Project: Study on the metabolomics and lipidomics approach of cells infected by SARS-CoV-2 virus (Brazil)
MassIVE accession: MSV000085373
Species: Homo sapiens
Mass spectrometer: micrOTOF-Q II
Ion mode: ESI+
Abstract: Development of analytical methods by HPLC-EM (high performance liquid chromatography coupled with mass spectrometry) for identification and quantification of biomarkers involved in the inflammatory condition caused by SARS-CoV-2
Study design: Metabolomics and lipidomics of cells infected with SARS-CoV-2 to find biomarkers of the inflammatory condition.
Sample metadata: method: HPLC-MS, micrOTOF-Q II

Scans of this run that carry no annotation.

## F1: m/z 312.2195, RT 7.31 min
310.0828 30
302.1816 66
296.1737 54
288.1313 100
286.1304 59
278.2362 37
265.7098 29
256.1153 23
254.0901 56
159.1297 34
124.0611 70
122.0589 46
109.0074 61
104.0428 53
95.0683 56
91.0470 60
85.0229 29

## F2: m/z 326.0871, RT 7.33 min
326.0880 100
309.0536 2
293.1248 2
292.1228 2
291.1196 9
290.2169 2
290.1175 2
289.0217 2
288.1934 2
286.0443 2
279.1111 2
276.0905 2
274.0867 2
270.0956 2
251.0889 2
170.0966 3
128.9308 2
123.0328 2
117.0481 4
113.0302 2
103.0424 4
102.0419 2

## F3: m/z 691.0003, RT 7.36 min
654.2224 56
647.0375 100
646.8377 38
646.0621 34
603.0224 55
601.3489 39
585.0048 33
574.3771 31
485.9792 31
384.9647 29
377.1931 39
359.3705 30
357.8972 33
357.2067 34
350.9495 29
346.0245 38
344.1904 33
343.1497 64
329.2296 36
315.1082 45
112.1066 48
110.0858 33

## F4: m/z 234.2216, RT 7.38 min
234.2188 15
148.1131 100
122.0865 11
118.0647 23
112.0099 22
110.0559 28
109.0963 15
107.0639 8
106.0612 54
102.0596 23

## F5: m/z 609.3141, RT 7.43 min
607.3099 50
486.2541 9
485.2505 9
484.2389 52
482.2403 15
410.2038 9
359.1948 7
357.1722 10
347.1523 10
317.1539 7
304.1666 36
303.1689 100
302.1666 16
301.1514 67
299.1521 15
288.1472 7
287.1490 14
286.1386 13
273.1541 7
263.0830 12
251.0816 7
138.0876 8

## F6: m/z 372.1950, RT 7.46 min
357.2124 70
355.1740 44
339.1880 44
320.1662 28
319.1570 90
309.1484 71
301.1541 38
291.1876 37
289.1458 44
281.1571 32
279.1674 32
277.0959 68
147.0863 30
138.1026 28
135.0784 28
129.0541 32
119.0442 45
117.0549 27
105.0785 30
103.0349 100
101.0471 50
95.0399 52

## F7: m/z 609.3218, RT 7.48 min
609.3204 41
607.3195 63
591.3483 11
486.2580 12
485.2516 20
484.2489 86
482.2156 17
466.2154 11
411.0639 11
359.1672 14
358.1930 15
317.1464 13
304.1701 31
303.1659 89
302.1711 20
301.1480 100
288.1468 26
287.1407 52
285.1172 12
283.1720 13
280.9362 12
124.0869 17

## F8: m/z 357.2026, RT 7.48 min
353.9423 68
341.8784 32
338.3517 93
338.2526 49
338.1527 79
321.2205 100
313.0536 54
299.1930 67
296.1288 65
281.1905 51
277.0860 67
263.1328 35
151.0665 84
119.8723 14
105.0600 86

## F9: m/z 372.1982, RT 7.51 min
357.1902 17
355.1664 23
337.2432 23
319.1507 100
309.1426 19
301.1512 22
289.1677 16
277.1031 76
259.1000 16
141.0195 84
137.1000 27
119.0504 17
113.0160 28
111.0474 14
107.0560 19
105.0718 28
103.0402 33
99.0070 19
97.0302 18
96.0266 14
95.0400 99
91.0448 17

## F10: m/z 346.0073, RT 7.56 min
303.0366 12
302.0166 100
267.1701 9
258.0251 37
256.9974 8
190.9880 10
186.0489 8
142.0068 9
139.0070 12
136.0526 8
129.9898 14
128.0489 12
113.9642 8
113.1066 9
112.1035 66
111.0898 42
109.9648 9
99.0842 15
98.0810 16
97.0689 18
95.0469 8
82.9417 13

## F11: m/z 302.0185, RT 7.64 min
300.1435 10
299.1393 11
287.1257 10
286.1251 10
285.1232 100
284.1194 39
282.2693 6
281.1324 7
278.1300 19
275.2675 7
273.1335 5
270.0975 5
269.0908 7
268.7702 5
267.1201 22
260.9742 5
257.1158 12
256.1150 18
253.1251 5
120.0803 12
112.0968 5
102.0847 5

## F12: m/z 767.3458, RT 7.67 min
767.3467 100
765.3393 9
646.2947 3
625.2592 4
521.2201 5
520.2028 34
519.1913 100
502.1833 6
501.1861 13
479.2086 9
385.1717 4
356.1419 5
345.1868 6
344.1689 7
343.1730 19
341.1359 4
303.1619 4
301.1398 3
300.1244 3
284.1436 4
271.1314 3
110.0841 3

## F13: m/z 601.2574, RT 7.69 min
601.2574 100
599.2708 27
585.2650 32
584.2720 36
583.2534 51
582.2291 16
566.2430 17
540.2383 24
539.2606 29
510.2186 14
463.1684 16
449.1836 19
448.2344 14
355.2646 18
345.9924 16
327.1454 15
301.1357 54
300.1390 25
299.1264 17
285.1235 32
283.0966 32
126.0521 14

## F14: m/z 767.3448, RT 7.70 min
767.3395 63
765.3123 10
644.2751 6
642.2813 3
521.2040 3
520.2013 38
519.1923 100
503.2124 2
502.1986 4
501.1913 6
481.2142 3
480.2067 2
479.1923 8
448.3138 3
406.2190 3
387.2045 3
356.1330 5
346.2016 3
346.0185 3
343.1630 11
297.1346 3
285.1484 3

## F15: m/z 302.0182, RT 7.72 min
300.1494 6
299.1404 24
290.2435 6
285.1173 100
284.1156 40
283.1061 9
271.1924 10
269.0797 10
268.1175 17
266.8330 5
256.1462 8
255.1537 9
248.1111 10
242.0951 8
225.1155 11
170.1076 11
161.0638 10
156.0757 6
132.0756 13
128.0566 5
120.1057 11
98.9736 11

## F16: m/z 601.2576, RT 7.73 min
599.2498 48
585.2465 27
584.2600 24
539.2668 57
523.2391 25
485.2139 24
464.2006 24
424.2491 22
414.3099 24
396.0620 23
373.2660 48
355.2714 36
353.2354 26
307.2363 22
302.1186 23
301.1229 97
300.1523 55
299.1376 100
297.1200 39
293.1231 23
285.1193 97
284.1145 31

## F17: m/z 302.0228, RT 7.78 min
300.1412 16
299.1322 17
294.8879 10
294.7977 7
293.9760 11
291.9397 5
286.1186 12
285.1228 100
284.9838 6
284.1068 33
282.9182 6
282.1259 13
268.1861 24
268.0650 8
258.1501 11
255.0984 7
252.1019 23
211.1281 15
159.0969 15
130.0592 22
115.0481 12
96.0627 16

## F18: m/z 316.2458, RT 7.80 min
316.2480 100
314.2335 5
300.0997 1
299.1376 1
287.1363 6
273.1207 3
269.1234 3
258.1157 1
257.1896 2
257.0826 2
253.1099 2
168.0780 2
162.0846 2
150.9185 1
131.0599 2
129.0543 2
119.0724 3
114.0472 2
110.0619 2
108.0955 2
98.0534 2
91.0457 1

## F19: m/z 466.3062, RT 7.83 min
464.2754 8
448.2894 5
432.2930 4
431.2890 6
430.2844 17
414.2843 14
413.2843 31
412.2849 100
339.2693 8
338.2507 12
337.2492 35
319.2372 12
309.2570 4
299.1346 3
295.2217 4
294.2271 3
277.0086 3
200.9919 3
145.1036 3
130.0708 3
119.0832 3
107.0778 7

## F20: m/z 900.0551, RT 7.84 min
831.4372 31
758.6564 29
666.2388 29
660.2303 33
658.2448 58
488.2949 31
466.2245 35
424.1639 30
413.1648 39
400.2156 33
396.0480 32
381.0254 31
366.1283 71
362.1634 29
253.1164 29
130.0770 42
129.1054 100
110.0697 29
103.0638 28
102.0397 29
96.0388 58
91.0493 36

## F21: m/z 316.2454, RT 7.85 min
316.2472 100
314.2294 4
300.0494 2
287.1353 5
281.1168 2
273.1116 2
272.1434 4
271.1172 2
270.1045 3
269.1230 7
259.8810 2
257.1623 7
254.1008 4
239.1303 3
164.0900 2
126.0805 3
121.0769 3
120.0332 3
119.0742 2
105.0705 5
97.0617 3
95.0622 2

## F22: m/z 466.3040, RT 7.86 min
448.2841 4
431.2866 7
430.2977 18
414.3145 6
413.2840 37
412.2833 100
404.9538 2
339.2487 4
338.2588 14
337.2472 31
323.9940 3
320.2303 6
319.2366 16
293.2912 2
273.2089 3
264.9877 2
263.1808 2
258.1029 3
145.1077 3
129.0641 4
107.0803 2
105.0777 3

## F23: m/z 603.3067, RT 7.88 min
603.3087 100
481.2381 7
480.2504 14
479.2422 48
478.2328 36
420.2132 5
387.2140 5
374.1678 7
355.2679 5
347.1917 10
346.1869 36
334.1826 4
333.1799 23
332.1696 7
330.1674 5
301.1430 5
300.1326 5
299.1396 12
285.1232 7
283.1379 5
271.1078 6
120.0795 4

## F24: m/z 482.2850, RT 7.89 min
480.1932 9
464.2708 77
448.2931 21
431.2890 14
430.2854 68
413.2794 35
412.2879 100
398.9685 7
372.0858 8
357.1290 9
356.1368 11
339.2617 22
338.2650 8
337.2583 30
330.1159 8
321.2475 8
306.1527 8
288.1097 8
276.1306 7
124.0708 8
107.0830 11
105.0633 14

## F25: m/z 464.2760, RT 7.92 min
448.4088 4
446.3060 4
443.1301 4
431.2928 6
430.2870 43
421.9842 4
414.2816 4
413.2940 22
412.4096 8
412.2793 100
409.1844 4
366.2498 4
347.0250 4
338.2509 16
337.2489 55
331.1066 4
319.2384 9
159.1252 4
126.0153 7
116.0688 4
105.0796 7
98.9801 5

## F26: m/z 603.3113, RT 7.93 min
603.3148 100
601.2917 12
586.2715 6
481.2499 5
480.2331 28
479.2408 65
478.2326 43
477.2254 5
420.2313 9
418.1984 9
386.1792 9
347.1955 12
346.1925 27
344.1755 8
334.1772 10
333.1813 24
332.1721 11
331.1733 8
330.1537 6
301.1432 6
299.1419 15
297.1259 6

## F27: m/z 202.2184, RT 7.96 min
146.1438 31
142.1653 100
132.9598 25
130.0150 13
100.1041 62
97.9478 37

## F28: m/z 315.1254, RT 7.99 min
299.1443 98
298.1550 94
297.1568 86
295.2169 78
287.1419 16
279.1020 100
269.1106 22
257.1745 73
256.0910 88
255.0924 53
250.9010 51
174.9664 71
164.8661 14
126.0591 53
115.9378 71
106.0573 69
90.0496 65

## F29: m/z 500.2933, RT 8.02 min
500.2920 4
482.4071 3
466.2639 8
465.2821 33
464.5285 4
464.2808 100
430.9970 3
371.2789 4
352.1824 5
347.0965 3
339.9719 3
339.2841 7
326.0932 3
321.2624 9
302.1458 7
135.1127 4
133.0978 3
126.0205 4
123.1112 3
107.0728 4
105.0680 12
93.0714 6

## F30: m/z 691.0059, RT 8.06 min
672.2062 29
648.0197 100
647.0148 87
603.0294 60
601.0027 31
585.0423 25
573.0323 27
567.0176 31
535.1931 25
496.0347 25
462.2752 33
423.2419 33
420.1992 23
405.3462 29
383.4251 26
365.3329 23
345.9990 68
315.0597 29
293.0894 28
253.0895 23
132.0618 33
112.1153 27

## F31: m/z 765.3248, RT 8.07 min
765.3321 100
763.3206 30
747.3365 14
641.3182 14
640.2430 24
639.2245 13
638.2184 19
624.2326 9
520.1980 16
519.2039 50
501.1852 13
478.7821 8
464.2175 17
420.1738 10
363.9425 8
346.1862 29
346.0123 15
331.1945 9
300.1407 9
299.1466 10
271.1159 12
128.0568 13

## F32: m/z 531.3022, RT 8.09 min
531.3063 100
529.2910 8
514.9307 2
497.0936 2
478.2036 2
451.3748 2
450.1209 2
430.2101 2
427.0418 2
420.7779 2
415.8853 2
402.2533 2
355.1176 2
342.1241 2
339.2983 2
312.8555 2
309.1960 8
208.0944 2
137.1298 2
126.0344 2
95.0437 2
93.0590 2

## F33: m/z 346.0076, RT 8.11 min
346.0112 9
326.2682 5
303.1292 6
303.0328 10
302.0158 100
301.2609 7
261.0136 8
258.0211 28
256.0268 6
186.0002 6
135.0840 7
134.9766 6
130.9985 6
115.0538 7
113.9769 10
113.1039 16
112.0969 49
111.0874 21
101.9616 11
99.0870 10
97.0712 18
87.0247 7

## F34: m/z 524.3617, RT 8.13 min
524.3687 100
522.3496 8
506.3564 12
479.9229 5
451.3592 5
439.1498 5
409.9724 6
363.8249 5
352.1375 5
342.1164 5
339.0122 5
331.1949 5
321.9926 5
301.1349 5
279.0840 5
272.9452 5
266.9424 5
162.0558 5
125.0041 14
110.0605 7
105.1042 5
104.1099 17

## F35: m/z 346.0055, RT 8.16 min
346.0030 18
328.2600 5
313.2053 5
302.0195 100
287.1404 4
273.0591 6
268.1208 4
258.0232 25
257.0198 5
256.0246 5
157.0720 4
130.9965 5
115.9785 12
113.0959 20
112.0995 77
111.0886 16
101.9598 10
100.9467 7
99.9377 5
99.0809 5
97.0688 28
95.0531 5

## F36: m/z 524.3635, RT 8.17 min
524.3676 100
506.3605 8
504.2732 6
446.3979 4
442.2305 4
416.9759 5
414.9548 4
409.6762 5
388.2043 4
368.0322 7
345.9935 4
341.3012 6
331.1922 5
329.2826 4
323.0984 4
302.0599 4
271.1387 4
266.0166 4
184.0690 7
130.0952 4
125.0014 10
104.1051 20

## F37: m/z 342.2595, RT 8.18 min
340.2484 40
326.3437 11
325.2568 100
315.1080 9
307.2482 12
300.0190 54
291.1973 21
287.2579 20
284.1765 13
283.2078 72
281.1897 19
259.9982 17
240.2277 14
137.1393 22
133.0572 11
123.1187 31
118.0578 22
112.0924 24
109.1014 26
99.0787 27
97.0550 14
89.9481 21

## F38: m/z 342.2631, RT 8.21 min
342.2612 100
340.6885 9
327.2355 7
327.0659 6
324.1144 8
323.2006 6
305.2296 5
291.1959 4
287.2090 7
283.2012 7
283.0731 5
240.2276 6
197.0799 7
138.0489 5
126.9710 7
123.0216 6
121.0297 8
112.1038 7
109.0353 8
99.0944 7
97.0739 7
85.0202 6

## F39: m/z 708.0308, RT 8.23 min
692.0190 16
691.0023 56
690.0151 8
667.0008 9
648.2626 7
648.0327 36
647.0191 100
645.0195 16
603.0613 13
601.0323 8
567.9727 12
564.9456 7
544.9342 7
531.3741 7
429.0657 8
368.0988 8
321.2497 9
302.0118 11
141.1029 8
141.0175 8
104.0360 10
102.0502 13

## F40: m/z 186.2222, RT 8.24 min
138.0777 5
131.1564 55
130.1643 100
130.0658 7
128.1538 24

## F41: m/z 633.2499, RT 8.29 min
633.2548 100
616.2480 4
600.1879 4
599.2197 6
583.2413 6
497.2082 5
479.2304 8
464.1826 4
455.1896 4
435.9612 4
429.1516 9
424.3469 4
389.9851 6
331.1164 4
330.2633 4
319.1582 4
315.1570 4
313.1330 4
308.1302 4
299.1451 25
287.1053 4
139.0578 4

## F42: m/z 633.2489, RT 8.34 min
633.2509 100
631.3850 4
631.2830 5
589.2194 4
562.0505 4
515.2549 5
503.9822 4
429.1525 6
427.1382 7
385.3040 6
381.0305 4
346.0117 8
345.1371 6
319.1328 4
317.1705 4
314.1651 5
310.2561 5
300.1345 7
299.1384 35
272.1198 5
228.1190 5
134.1056 5

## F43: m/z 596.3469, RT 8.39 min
596.3459 78
594.3336 68
593.3208 65
470.2636 20
469.2493 10
468.2510 9
367.3012 6
346.1833 12
345.1767 100
344.1673 40
343.1665 31
305.1819 37
304.1689 37
303.1664 99
287.1519 8
286.1589 9
285.1574 29
272.1472 8
271.1433 12
269.1306 6
180.1057 12
124.0763 11

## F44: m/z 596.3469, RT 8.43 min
596.3544 100
594.3327 81
593.3353 46
470.2753 31
469.2491 24
468.2520 17
346.1754 31
346.0024 9
345.1790 85
344.1718 58
343.1751 26
313.1103 7
306.1842 16
305.1739 26
304.1707 42
303.1702 93
285.1580 37
272.1386 7
180.1039 12
166.0869 7
136.0714 7
124.0681 13

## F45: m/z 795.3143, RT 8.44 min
795.3106 35
781.3165 15
779.3207 11
778.3203 27
777.3167 36
760.3258 11
759.2610 18
641.2386 10
583.2708 11
432.3087 12
415.2944 11
414.2962 12
358.1075 9
349.1353 10
347.0127 28
346.0125 100
325.2171 10
302.0149 11
299.1347 10
291.2092 10
174.0077 14
112.0969 13

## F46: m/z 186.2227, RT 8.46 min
177.9288 8
130.1571 100
128.1337 13

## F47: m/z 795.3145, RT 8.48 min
795.3152 23
780.3055 12
779.3157 21
778.3262 72
777.3019 28
734.2998 14
667.1708 12
563.2089 12
476.1558 11
475.1553 12
414.2943 17
377.1320 13
349.1256 13
346.0063 100
315.1184 13
303.0481 22
302.1480 11
302.0092 54
186.0056 13
138.0453 10
112.0997 26
99.0894 19

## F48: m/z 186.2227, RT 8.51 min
130.1553 100
129.1426 13
120.0139 12

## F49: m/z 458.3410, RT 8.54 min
458.3456 100
443.1716 3
440.2357 2
405.2781 3
398.2197 3
397.2141 5
388.2777 2
388.1598 3
359.2817 2
346.0078 12
322.0135 2
315.2580 14
312.9319 2
302.0315 3
261.9809 2
258.0191 2
117.0689 3
116.9498 3
112.1041 3
105.0596 3
103.0906 3
96.0841 3

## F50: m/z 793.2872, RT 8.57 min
793.2808 28
777.2873 80
776.2781 41
775.2841 37
759.2846 31
757.2654 14
656.2343 73
640.4178 17
638.2321 20
360.1735 20
347.0105 23
346.0106 100
320.1941 14
302.0155 67
300.1454 20
300.0112 16
299.1493 24
297.1165 17
292.1148 16
272.1325 15
255.1072 33
112.0929 27

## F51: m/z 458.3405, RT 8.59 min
458.3452 100
456.3280 13
440.1845 8
403.2872 6
400.2815 5
398.2210 5
372.2891 8
353.2663 6
346.0291 13
325.1051 7
315.2444 5
302.0173 13
300.0869 9
293.1582 7
288.3032 5
286.0419 4
280.0812 4
277.1263 6
263.1427 8
190.0247 5
123.1032 5
103.0334 15

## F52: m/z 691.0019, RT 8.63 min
660.1339 26
648.0308 41
647.0244 100
635.2239 27
633.4870 26
612.2897 27
603.0205 58
585.0246 34
535.1575 25
505.1669 31
464.1676 30
413.0877 31
406.2553 25
399.3777 32
371.1131 27
367.9916 27
346.0127 77
315.1343 48
156.9417 32
125.0204 26
113.1091 26
108.0882 36

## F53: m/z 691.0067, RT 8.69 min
669.3194 23
650.0383 26
647.1776 39
647.0093 100
586.0058 31
493.3047 19
479.2879 18
471.2597 18
464.2558 32
452.9846 20
412.6890 22
385.0714 19
375.1475 18
367.9965 29
347.0196 52
346.0073 24
344.2859 18
326.2535 21
315.1349 29
303.0147 25
285.1777 18
274.2304 18

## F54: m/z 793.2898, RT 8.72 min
777.2870 55
776.2739 83
775.2750 100
759.3154 79
758.2730 40
738.0253 35
657.2565 38
656.2464 43
655.2551 46
654.2464 43
639.2291 34
592.1976 32
494.1814 48
432.3040 38
392.1831 36
390.1776 32
346.0053 70
331.1148 31
302.0171 41
300.1330 51
299.1287 79
258.0198 32

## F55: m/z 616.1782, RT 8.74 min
616.1874 100
614.3192 10
614.1661 11
601.3215 11
599.2306 10
583.2554 10
560.1499 38
558.1597 10
557.1505 35
502.1458 10
501.1346 84
499.1455 29
498.1487 64
487.1066 9
385.3496 11
358.9764 9
314.1472 13
313.1610 25
303.1237 11
301.1273 19
299.1396 47
184.1630 11

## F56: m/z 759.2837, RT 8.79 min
759.2864 100
742.3214 9
741.2770 7
583.2416 10
565.2308 7
523.1992 7
476.1699 14
475.1761 59
453.2101 6
437.1941 12
417.2169 8
416.2013 8
415.2052 59
346.0074 22
299.1430 29
297.1234 31
282.1308 8
281.1437 8
271.1274 10
269.1425 7
266.1192 6
119.0815 9

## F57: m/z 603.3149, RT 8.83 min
603.3100 100
601.2964 10
481.2586 8
480.2427 27
479.2379 49
478.2317 58
477.2325 6
420.2313 10
418.2117 8
404.1807 6
358.1673 9
357.1937 8
347.1919 11
346.1908 38
333.1830 32
332.1910 6
331.1686 8
318.1730 11
317.1849 34
301.1533 15
299.1346 12
283.1353 7

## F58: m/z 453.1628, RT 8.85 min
453.1676 100
451.1964 10
416.2951 24
415.3031 34
414.3188 7
413.2799 5
410.2574 5
400.0372 9
376.2756 8
376.1280 7
355.2457 7
340.2673 20
339.2560 7
333.1886 7
313.1341 8
299.0837 9
283.2410 8
258.0327 10
257.2114 8
108.0823 8
105.0674 18
95.0788 9

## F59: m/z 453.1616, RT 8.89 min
453.1680 100
434.4044 7
430.8560 6
417.3311 5
416.3221 4
415.3096 17
415.1737 7
414.2916 7
413.2715 3
402.0184 11
399.2344 5
364.1737 7
359.4040 5
353.0509 7
340.2589 18
339.2672 16
311.2514 8
305.1461 12
302.1107 6
286.1376 6
119.1402 4
106.0712 9

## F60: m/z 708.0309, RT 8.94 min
693.0164 9
692.0189 23
691.0083 59
689.0242 5
650.0284 7
649.0165 16
648.0256 19
647.0161 100
646.0065 9
645.0110 17
603.0262 8
585.0175 6
495.2888 6
384.9974 9
346.0157 14
318.9496 5
303.0217 9
293.0978 8
259.0341 6
132.0744 6
125.0756 5
112.0939 10

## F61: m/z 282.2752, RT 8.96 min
282.2729 100
265.1486 24
264.2657 41
110.1020 39
95.0800 38
55.8903 8

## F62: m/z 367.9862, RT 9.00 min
337.2160 20
333.1437 17
326.7528 8
325.0011 36
324.0055 54
323.6507 10
315.2158 9
307.0405 7
306.0198 12
299.2694 15
285.0707 24
280.0357 18
279.0888 9
268.2477 18
267.0621 20
265.9827 21
264.9987 100
121.0572 17
113.0500 14
109.1127 19
97.0600 15
90.8870 16

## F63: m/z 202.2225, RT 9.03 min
184.1851 15
147.1537 14
146.1449 11
143.1520 15
142.9372 4
142.1566 100
128.1342 15
121.0811 8
101.1070 9
100.1064 43
99.8660 5
